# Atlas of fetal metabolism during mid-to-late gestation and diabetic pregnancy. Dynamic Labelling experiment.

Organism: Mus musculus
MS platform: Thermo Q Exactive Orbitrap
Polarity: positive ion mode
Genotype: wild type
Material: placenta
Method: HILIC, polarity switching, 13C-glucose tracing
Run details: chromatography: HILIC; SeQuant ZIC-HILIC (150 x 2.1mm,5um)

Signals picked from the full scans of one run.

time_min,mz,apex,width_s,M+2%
16.21,264.1582,2.4e3,54,-
16.21,149.0956,2.3e3,20,-
16.21,130.1224,2.3e3,20,-
16.21,406.2205,2.2e3,74,-
16.26,709.9295,3.3e3,30,-
16.26,115.9640,3.2e3,236,-
16.26,271.2253,3.2e3,20,-
16.26,198.1231,2.9e3,107,-
16.26,120.0555,2.7e3,66,-
16.26,300.2004,2.5e3,20,-
16.31,112.1085,5.1e3,70,-
16.43,299.2568,2.8e3,90,-
16.43,379.8983,2.3e3,20,-
16.48,542.8126,4.4e3,388,-
16.48,165.0905,3.2e3,110,-
16.48,388.2522,3.2e3,120,-
16.48,144.6047,3.1e3,16,-
16.48,235.0740,2.1e3,53,-
16.54,119.0394,4.7e4,134,-
16.54,126.0541,3.5e3,40,-
16.54,155.0810,3.2e3,83,-
16.59,234.0640,3.0e3,26,-
16.59,244.9444,2.7e3,104,-
16.59,422.8367,2.7e3,26,-
16.59,160.9664,2.2e3,23,-
16.65,129.1383,2.1e3,30,-
16.70,322.8779,3.3e3,100,-
16.70,141.1018,3.1e3,157,-
16.70,354.2087,3.1e3,163,-
16.70,103.0867,2.7e3,116,-
16.70,139.1225,2.3e3,40,-
16.70,476.8350,2.2e3,40,-
16.70,182.1170,2.0e3,30,-
16.76,158.0960,2.9e3,33,-
16.76,98.0714,2.5e3,69,-
16.76,432.8603,2.1e3,20,-
16.81,255.0964,1.1e4,43,-
16.81,112.1157,5.4e3,53,-
16.81,255.2305,2.3e3,27,-
16.87,171.1007,3.2e3,33,-
16.87,120.1018,3.0e3,80,-
16.87,154.1221,2.4e3,33,-
16.93,126.0541,3.0e3,53,-
16.93,134.0808,1.9e3,23,-
16.98,203.0520,3.1e3,136,-
16.98,231.1332,2.6e3,30,-
17.04,187.0960,3.7e3,116,-
17.04,194.1363,2.6e3,66,-
17.04,432.8858,2.4e3,33,-
17.09,140.1066,2.7e3,60,-
17.09,159.1487,2.7e3,53,-
17.14,123.0551,3.3e4,80,-
17.14,183.1375,3.2e3,147,-
17.14,212.1170,3.2e3,16,-
17.14,544.8037,2.5e3,30,-
17.14,174.9999,2.5e3,33,-
17.20,97.0762,2.5e3,17,-
17.20,300.2003,2.4e3,37,-
17.20,105.0699,2.4e3,16,-
17.20,370.1844,2.4e3,23,-
17.25,212.0806,1.3e4,43,-
17.25,112.1080,5.0e3,201,-
17.25,212.0740,4.7e3,163,-
17.25,234.0640,3.1e3,30,-
17.25,121.0267,3.0e3,30,-
17.25,285.1795,2.8e3,23,-
17.31,438.8393,1.5e4,532,-
17.31,151.0861,3.0e3,134,-
17.31,166.0857,2.9e3,57,-
17.31,99.0806,2.8e3,106,-
17.31,120.0807,2.4e3,20,-
17.31,154.1221,2.4e3,30,-
17.37,173.1361,4.4e3,473,-
17.37,368.8935,3.1e3,23,-
17.37,537.1627,2.3e3,43,-
17.42,136.0866,3.0e3,20,-
17.42,110.0964,2.9e3,96,-
17.48,130.1224,3.0e3,70,-
17.48,317.9327,2.9e3,37,-
17.48,179.1060,2.3e3,30,-
17.54,98.0714,3.8e3,20,-
17.54,240.1697,3.2e3,30,-
17.54,133.0856,3.0e3,106,-
17.54,313.9324,2.9e3,83,-
17.54,96.0446,2.5e3,20,-
17.54,225.1839,2.3e3,20,-
17.59,209.0681,1.5e4,452,-
17.59,294.9172,3.0e3,33,-
17.59,172.1690,2.9e3,63,-
17.59,195.1375,2.7e3,106,-
17.59,139.1226,2.6e3,20,-
17.64,113.1154,5.0e4,26,-
17.64,212.1636,3.2e3,33,-
17.64,163.1154,3.0e3,49,-
17.64,299.2568,2.8e3,57,-
17.64,193.1580,2.7e3,33,-
17.70,209.0593,2.8e3,33,-
17.76,212.1167,3.5e3,40,-
17.76,298.9583,2.5e3,53,-
17.81,194.0976,6.9e3,478,-
